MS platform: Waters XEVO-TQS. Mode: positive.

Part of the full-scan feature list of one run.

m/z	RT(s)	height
167.090	838	1.9e6
394.994	838	1.7e6
209.024	838	1.4e6
342.053	838	1.3e6
361.322	838	1.2e6
721.383	838	1.0e6
166.770	842	1.5e6
394.802	842	1.2e6
142.058	842	1.1e6
146.795	842	1.0e6
165.362	842	9.6e5
563.986	842	9.4e5
354.344	842	8.4e5
421.880	845	1.8e6
208.896	845	1.6e6
207.232	845	1.4e6
267.666	845	1.0e6
398.963	845	9.5e5
161.520	848	1.9e6
166.834	848	1.8e6
279.381	848	1.5e6
333.667	848	1.3e6
163.441	848	1.1e6
368.556	851	1.7e6
119.009	851	1.5e6
206.911	851	1.4e6
139.497	851	1.2e6
721.447	851	1.0e6
333.347	854	3.4e6
141.994	854	1.5e6
303.772	854	1.5e6
358.505	854	1.4e6
722.215	854	9.6e5
361.194	857	1.9e6
158.063	861	1.4e6
361.258	861	1.3e6
168.307	861	1.3e6
432.122	861	1.0e6
118.945	864	1.9e6
305.116	864	1.9e6
183.224	864	1.4e6
166.898	864	1.3e6
142.186	864	1.2e6
304.796	864	1.2e6
336.740	864	1.1e6
359.210	867	1.5e6
395.250	867	1.3e6
157.743	867	1.3e6
721.127	867	1.2e6
183.096	870	1.7e6
721.383	873	1.3e6
336.804	873	1.2e6
349.351	873	1.1e6
349.031	873	9.9e5
337.188	873	9.4e5
198.589	876	1.4e6
304.668	876	1.3e6
564.434	876	1.2e6
222.980	876	8.5e5
267.858	880	1.9e6
337.252	880	1.6e6
422.328	880	1.5e6
206.975	880	1.5e6
394.738	880	1.4e6
354.152	880	1.3e6
520.075	880	1.2e6
119.265	880	1.2e6
303.708	880	1.2e6
476.227	880	1.2e6
181.559	880	1.0e6
162.353	880	9.3e5
565.266	880	7.5e5
205.311	883	2.0e6
124.900	883	1.2e6
305.436	883	1.1e6
261.072	883	9.7e5
199.357	883	8.9e5
198.653	886	1.6e6
331.683	889	1.9e6
395.122	889	1.5e6
722.087	889	1.3e6
349.095	892	9.7e5
142.058	892	9.7e5
182.904	895	1.4e6
395.378	895	1.0e6
167.026	898	1.5e6
183.864	898	1.3e6
360.746	902	1.9e6
422.008	902	1.4e6
166.962	902	1.1e6
208.768	902	1.0e6
304.860	905	1.4e6
421.816	908	1.7e6
119.137	908	1.6e6
721.255	908	1.5e6
720.999	908	1.2e6
361.194	911	1.4e6
395.058	917	1.8e6
457.087	917	1.1e6
348.135	917	9.8e5
